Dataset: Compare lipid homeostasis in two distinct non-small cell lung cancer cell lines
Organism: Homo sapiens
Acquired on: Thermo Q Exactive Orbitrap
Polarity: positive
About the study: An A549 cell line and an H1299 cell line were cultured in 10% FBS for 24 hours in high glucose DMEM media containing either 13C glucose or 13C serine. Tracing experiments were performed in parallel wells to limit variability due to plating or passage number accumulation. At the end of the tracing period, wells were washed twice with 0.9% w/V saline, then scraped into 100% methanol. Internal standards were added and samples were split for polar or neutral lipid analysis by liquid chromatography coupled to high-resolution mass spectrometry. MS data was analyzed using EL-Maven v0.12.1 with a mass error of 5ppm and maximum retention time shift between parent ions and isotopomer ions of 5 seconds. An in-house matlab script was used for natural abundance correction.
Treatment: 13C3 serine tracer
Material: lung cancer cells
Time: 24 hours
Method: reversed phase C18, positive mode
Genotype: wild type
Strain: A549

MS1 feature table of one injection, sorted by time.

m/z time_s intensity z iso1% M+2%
506.3603 470 2.2e5 1 43 -
557.4129 470 3.0e5 2 62 -
546.3528 470 2.2e6 1 29 5
684.3959 470 5.0e5 1 44 16
774.5939 471 2.9e5 1 46 -
678.4697 473 6.0e5 1 39 -
428.3731 473 5.3e5 1 29 -
341.3522 473 1.8e5 - - -
496.4205 473 9.6e5 1 29 6
455.3127 473 3.8e5 1 40 -
535.3994 473 3.0e5 2 54 -
401.2656 473 2.8e5 1 28 -
415.3202 474 4.6e5 1 28 -
311.1637 474 4.8e5 - - -
464.3131 475 8.0e5 1 24 -
305.2470 475 5.2e5 1 17 -
259.2417 475 2.2e5 1 27 -
486.2948 475 2.1e5 1 27 -
430.3886 476 1.8e6 1 26 4
353.3409 476 4.3e5 1 24 -
730.5669 476 3.7e5 1 45 -
676.4159 477 2.3e5 1 35 -
608.3915 477 6.4e5 1 32 11
1008.7398 477 2.0e5 1 55 -
369.3468 477 2.0e5 - - -
622.4071 478 1.1e6 1 35 8
656.8088 478 5.8e5 2 84 -
513.3867 478 3.7e5 2 66 -
741.2893 479 1.5e6 1 35 11
581.2414 479 8.2e5 1 38 -
207.0321 479 6.5e5 - - -
695.3574 479 5.7e5 - - -
682.3628 479 5.4e5 1 41 -
335.2211 479 5.3e5 1 20 -
357.2030 479 5.3e5 1 23 -
659.7879 479 5.2e5 - - -
566.3444 479 3.4e5 1 51 -
668.3464 479 3.0e5 1 40 -
757.2865 479 2.5e5 1 33 -
823.2930 479 2.3e5 1 53 -
1295.5849 479 2.2e5 1 96 -
1290.6289 479 2.0e5 1 65 -
686.5400 480 5.5e5 1 44 -
435.3673 480 4.1e5 1 35 -
588.3645 480 2.1e5 1 52 -
568.3523 480 2.0e5 - - -
452.3938 480 7.9e5 1 27 -
532.3390 480 3.2e5 1 37 -
324.3254 480 2.3e5 - - -
491.3731 481 3.3e5 - - -
226.0418 481 2.0e5 - - -
427.3887 481 8.1e5 1 31 -
278.2449 481 5.6e5 - - -
602.3418 481 4.0e5 1 42 71
399.3251 481 3.4e5 1 23 -
311.2938 481 2.7e5 1 20 -
562.3493 481 2.2e5 1 52 -
313.1767 481 1.9e5 - - -
580.3600 482 1.6e6 1 40 -
582.3667 482 9.5e5 1 31 -
449.3708 482 6.6e5 1 26 -
964.7131 482 2.9e5 1 60 -
270.2786 483 5.7e5 1 21 -
704.4851 483 2.8e5 1 50 -
491.8747 483 1.9e5 - - -
568.3339 484 4.9e5 1 28 -
644.3191 484 2.9e5 - - -
710.3581 484 2.8e5 1 33 -
400.3778 484 2.2e5 - - -
689.2874 484 1.8e5 - - -
604.3108 484 1.3e6 1 33 33
562.3261 484 9.2e5 1 28 7
662.2692 484 2.0e5 1 36 84
628.3552 485 1.7e6 1 32 6
666.3012 485 6.5e5 1 34 -
642.5142 485 6.4e5 1 34 9
631.3297 485 4.8e5 1 29 -
506.3592 485 3.1e5 1 38 -
622.3388 485 2.2e5 1 36 -
920.6877 485 4.6e5 1 45 -
447.3800 485 2.5e5 1 28 -
354.2689 485 2.1e5 - - -
740.5504 485 1.9e5 - - -
469.3609 486 2.8e5 2 57 -
312.3619 487 3.3e5 - - -
226.9877 487 2.2e5 - - -
376.3179 487 3.2e5 1 25 -
391.3411 488 4.9e5 1 32 -
408.3677 488 3.2e5 1 27 -
417.3355 488 2.4e5 - - -
508.3393 488 2.2e5 - - -
745.4573 488 9.4e5 1 55 -
457.3284 488 5.6e5 1 30 -
354.3357 488 2.1e5 1 30 -
876.6619 489 5.1e5 1 51 17
447.3470 489 1.8e5 2 47 -
484.3304 490 1.0e6 1 21 4
504.3057 490 1.0e6 1 28 -
526.2876 490 4.1e5 1 26 28
506.3124 490 3.2e5 1 24 -
341.3046 490 2.1e5 1 21 -
311.2553 490 1.0e6 1 17 -
696.5254 490 2.2e5 1 40 -
598.4885 491 6.3e5 1 38 7
680.4496 491 2.3e5 1 39 -
388.3933 492 2.6e5 - - -
606.3764 493 3.3e5 1 41 -
353.3034 493 2.4e5 1 26 -
608.3850 493 2.3e5 1 33 -
664.4549 493 3.6e5 - - -
393.2971 494 1.1e6 1 25 -
371.3151 494 3.4e5 1 27 -
832.6358 494 6.9e5 1 47 13
550.3865 495 1.5e6 1 34 -
313.2733 495 2.7e6 1 21 2
331.2839 495 1.2e6 1 20 -
369.2397 495 3.5e5 1 20 -
239.2367 495 2.4e5 - - -
518.3685 495 2.1e5 1 38 -
572.3684 495 4.9e5 1 33 -
347.3153 495 2.9e5 1 21 -
697.6450 497 7.3e5 1 49 15
436.3546 497 3.2e5 1 29 -
652.4991 497 2.5e5 1 34 -
415.3200 497 2.0e5 1 28 -
554.4622 497 8.4e5 1 30 7
747.4729 498 2.8e5 1 49 -
739.5956 498 1.0e6 1 50 13
788.6092 498 9.1e5 1 52 12
469.3283 498 5.5e5 1 33 -
429.3357 498 2.6e5 1 31 -
464.3729 498 2.5e5 1 32 -
747.5324 498 1.9e5 2 68 -
776.6624 499 4.5e5 1 49 14
304.2606 499 2.1e5 1 19 -
282.2787 500 5.9e5 1 20 -
441.2972 500 2.7e5 1 33 -
386.3251 500 2.6e5 - - -
678.4702 501 7.9e5 - - -
395.2764 501 5.0e5 1 25 -
355.2837 501 6.7e5 1 24 -
365.3196 501 2.5e5 1 32 -
725.5203 501 2.4e5 2 78 -
383.3303 501 4.0e5 1 27 -
247.1326 501 3.1e5 1 18 -
233.1170 501 2.9e5 1 17 -
608.4729 501 2.0e5 1 37 -
679.4736 502 3.1e5 - - -
286.3100 502 2.4e5 1 22 -
550.3511 502 2.0e5 1 39 -
538.3865 503 3.6e5 - - -
744.5831 503 1.1e6 1 45 12
510.4361 503 7.8e5 1 32 6
335.2572 503 2.8e5 1 26 -
703.5075 503 2.7e5 2 91 -
303.2889 503 1.9e5 - - -
325.2710 504 2.7e5 1 18 -
564.3657 505 5.5e5 1 36 13
681.4944 506 3.8e5 2 70 -
399.3253 507 5.0e5 1 31 -
337.2709 507 4.5e5 1 20 -
364.3434 508 7.6e5 1 21 -
717.4989 508 6.6e5 1 44 14
439.3178 508 6.3e5 1 41 -
369.2346 508 4.9e5 1 20 -
346.3327 508 4.8e5 1 22 -
341.2358 508 4.2e5 1 19 -
629.4786 508 4.2e5 1 37 -
385.3191 508 2.9e5 - - -
509.2427 508 2.8e5 1 24 -
677.4732 508 2.5e5 - - -
451.2381 508 2.4e5 - - -
636.4234 508 2.3e5 1 39 -
733.4957 508 2.0e5 - - -
272.2962 508 2.0e5 - - -
569.2366 508 1.8e5 - - -
369.3510 509 1.6e6 1 28 4
700.5565 509 1.3e6 1 43 9
511.2823 509 8.4e5 1 32 -
493.2483 509 7.4e5 1 23 -
405.2283 509 7.0e5 1 23 -
323.2253 509 5.3e5 1 24 -
207.0322 509 4.4e5 - - -
487.2314 509 4.1e5 1 22 -
711.4813 509 3.6e5 1 37 -
345.2161 509 2.7e5 1 24 -
387.2015 509 2.5e5 1 22 35
631.2316 509 1.8e5 - - -
379.2814 510 7.4e5 1 24 -
466.4097 510 5.7e5 1 33 -
659.4810 510 4.4e5 2 66 -
530.3577 510 3.6e5 1 32 -
343.2092 510 3.3e5 - - -
303.2165 510 3.1e5 - - -
449.3833 511 2.7e5 - - -
508.3758 511 9.3e5 1 29 -
407.3128 511 7.4e5 1 28 -
385.3783 512 1.9e6 1 24 3
538.3864 512 1.1e6 1 31 6
529.1775 512 5.5e5 1 17 -
560.3683 512 4.4e5 1 29 -
407.3605 512 4.0e5 1 29 -
534.1327 512 3.6e5 1 21 -
324.3258 512 2.0e5 - - -
637.4680 513 5.6e5 2 65 -
497.4672 513 2.3e5 1 33 -
503.3339 513 1.9e5 1 35 -
656.5305 514 1.4e6 1 36 10
532.3731 514 3.1e5 1 28 -
510.3917 515 9.7e5 1 46 -
415.3203 515 1.1e6 1 28 -
437.3013 515 3.1e5 1 34 -
615.4551 517 6.0e5 2 62 -
405.3571 518 4.3e5 1 25 -
422.3837 518 2.7e5 1 27 -
431.3362 518 2.1e5 1 28 66
466.3289 518 2.5e6 1 27 -
453.3182 518 7.9e5 1 25 15
488.3108 518 6.4e5 1 28 -
510.2927 518 2.9e5 - - -
628.1944 519 1.5e6 1 59 37
371.1006 519 5.4e5 1 26 18
355.0694 519 4.7e5 1 24 14
226.2527 519 3.8e5 1 18 -
445.1198 519 2.1e5 1 37 -
593.4415 520 6.9e5 2 56 -
468.3458 520 3.8e5 1 28 16
612.5041 521 1.3e6 1 40 7
441.3340 522 2.5e5 1 32 -
265.2522 523 2.5e6 1 19 -
247.2417 523 7.1e5 1 21 -
381.2764 523 3.9e5 1 26 -
1124.8250 523 2.2e5 1 59 -
571.4282 524 7.2e5 2 70 -
419.2361 524 4.4e5 1 35 -
441.2192 524 4.0e5 1 36 -
407.2763 524 1.9e5 - - -
265.1431 525 1.1e6 1 19 -
207.0321 525 5.5e5 - - -
367.2809 525 2.7e5 1 28 -
408.3078 526 1.7e6 1 25 4
228.1955 526 1.1e6 1 13 -
445.3743 526 4.8e5 1 25 10
250.1774 526 4.0e5 - - -
362.3028 526 3.7e5 - - -
424.2819 526 3.2e5 1 29 -
406.2920 526 2.9e5 1 26 -
266.1722 526 2.8e5 - - -
568.4777 527 1.3e6 1 31 6
361.3309 527 2.1e5 1 22 -
654.3313 527 2.8e5 1 35 -
637.3045 527 2.4e5 1 47 -
1080.7979 528 2.6e5 1 68 -
549.4152 528 7.9e5 2 63 -
699.6029 529 7.4e5 1 49 -
679.6339 529 2.1e5 1 48 -
467.2376 530 4.4e5 1 34 -
328.3204 530 2.6e5 1 19 -
247.1326 531 2.4e6 1 18 -
401.2081 531 8.4e5 1 24 8
747.4801 531 6.2e5 1 49 16
350.3022 531 1.9e5 1 36 -
527.4023 531 7.3e5 2 54 -
1036.7722 531 4.0e5 1 61 21
638.5197 532 2.0e5 1 39 -
524.4516 533 1.0e6 1 34 7
317.3046 535 1.9e5 1 23 -
505.3891 536 6.5e5 2 57 -
397.3101 536 9.9e5 1 28 -
439.3179 536 6.5e5 - - -
992.7459 536 5.5e5 1 58 19
337.2709 536 3.2e5 1 21 -
381.3147 536 2.4e5 1 37 -
339.2866 537 1.3e6 1 20 -
440.3215 538 3.0e5 1 22 -
415.3201 539 2.4e5 1 34 -
948.7189 540 8.2e5 1 57 19
480.4254 540 6.5e5 1 28 -
483.3760 540 5.0e5 2 55 -
395.3878 540 4.9e5 1 25 -
463.3987 540 2.2e5 - - -
408.3077 541 2.0e6 1 25 3
228.1955 541 1.9e6 1 12 -
552.4018 541 1.3e6 1 36 5
362.3025 541 1.0e6 1 28 -
250.1774 541 8.8e5 1 17 -
445.3742 541 8.6e5 1 26 7
244.1904 541 7.7e5 1 12 -
266.1722 541 6.9e5 1 14 -
424.2817 541 4.8e5 1 25 -
399.3255 541 4.6e5 1 28 -
574.3839 541 4.0e5 1 38 -
221.1748 541 3.0e5 - - -
270.2424 541 2.5e5 - - -
236.1618 541 2.0e5 - - -
334.3079 541 1.9e5 - - -
211.1691 541 1.9e5 - - -
474.8629 541 1.8e5 2 44 -
625.5876 542 3.8e5 1 40 -
284.2942 543 2.7e6 1 20 -
657.2342 543 8.7e5 1 28 -
306.2761 543 4.5e5 - - -
927.4596 543 3.3e5 2 81 -
647.5685 543 2.7e5 1 47 -
938.4497 543 2.0e5 2 89 -
754.7388 544 3.5e5 1 64 -
645.6288 544 2.9e5 1 61 -
739.7030 544 2.7e5 - - -
790.5576 544 2.1e5 - - -
740.6976 545 2.1e6 1 47 13
759.6711 545 1.6e6 - - -
774.7072 545 1.5e6 1 52 17
904.6924 545 1.3e6 1 49 22
663.6393 545 5.0e5 1 40 -
745.6555 545 2.9e5 - - -
719.6031 545 2.3e5 - - -
739.5729 545 1.3e6 1 57 15
431.2615 545 6.6e5 - - -
461.3623 545 3.7e5 2 74 -
746.6796 545 3.1e5 1 71 -
384.3253 545 3.0e5 - - -
452.8493 545 2.2e5 2 46 -
355.2986 546 3.7e5 1 26 -
805.6043 546 2.8e5 1 53 -
413.3018 547 2.4e5 - - -
436.3987 547 2.4e5 - - -
340.3931 547 2.3e5 - - -
419.3722 548 3.8e5 - - -
578.4172 548 1.8e5 1 55 -
459.2738 549 1.1e6 1 35 7
399.3461 549 4.8e5 1 26 -
439.3502 549 2.2e5 2 50 -
860.6664 550 1.8e6 1 53 14
421.3281 550 1.5e6 1 28 13
441.2631 550 1.1e6 1 32 -
476.3003 550 1.0e6 1 30 8
497.2296 550 4.2e5 1 36 -
381.3357 550 3.0e5 - - -
443.3100 550 1.9e5 - - -
377.2680 550 2.4e6 1 22 -
399.2499 550 2.0e6 1 25 4
679.6343 551 9.5e5 1 52 -
401.3406 551 6.2e5 1 32 -
708.4804 551 2.8e5 1 37 -
681.5935 552 2.7e5 1 46 -
772.6919 552 2.3e5 1 47 -
367.3353 553 1.9e6 1 31 3
385.3455 553 1.4e6 1 25 -
283.2627 553 1.1e6 1 22 -
397.2709 553 1.0e6 1 20 -
721.5841 553 6.4e5 1 46 -
463.3001 553 3.6e5 1 26 -
403.2789 553 3.4e5 1 25 -
426.3060 553 2.7e5 - - -
758.6510 553 2.5e5 - - -
339.3253 554 2.4e6 1 28 -
816.6404 554 2.3e6 1 49 15
267.2678 554 8.0e5 1 23 -
376.3414 554 5.2e5 1 24 -
265.2522 554 4.8e5 1 25 -
285.2782 554 4.2e5 1 20 -
310.3099 555 1.6e6 1 21 -
332.2919 555 8.4e5 1 19 -
423.3078 556 3.0e5 - - -
788.5428 557 2.6e5 1 40 -
704.5312 557 2.9e5 1 46 -
772.6144 559 2.6e6 1 45 12
353.3023 560 5.6e5 1 22 -
365.3198 561 1.2e6 1 30 -
331.3203 561 3.2e5 - - -
383.3303 564 1.9e6 1 36 5
702.2134 564 1.2e6 1 63 50
734.4967 564 4.0e5 1 41 -
578.1380 565 4.5e5 1 20 -
644.1672 565 2.6e5 - - -
841.5073 567 1.4e6 1 43 14
1252.7031 567 4.6e5 1 65 26
621.4696 567 4.0e5 1 50 -
581.4771 567 3.9e5 1 40 -
536.4070 567 3.6e5 1 41 -
1230.7222 567 3.1e5 1 66 31
730.5461 567 2.8e5 1 48 -
885.4716 567 2.6e5 1 43 -
744.5599 567 2.0e5 1 41 -
863.4892 567 6.3e5 1 44 17
383.3154 567 5.5e5 1 22 -
357.2735 567 3.7e5 1 22 -
435.3440 567 3.6e5 1 22 -
823.6572 568 7.5e5 1 60 20
439.2970 568 2.9e5 1 36 -
435.3077 569 1.2e6 1 27 -
413.3256 569 6.6e5 1 27 -
538.4229 570 7.0e5 1 31 6
379.2815 570 4.9e5 1 20 -
213.1848 570 3.4e5 - - -
430.3522 570 3.3e5 1 26 -
374.3260 570 2.2e5 - - -
560.4047 570 2.1e5 1 35 -
324.3257 571 2.4e5 - - -
449.3595 571 2.0e5 - - -
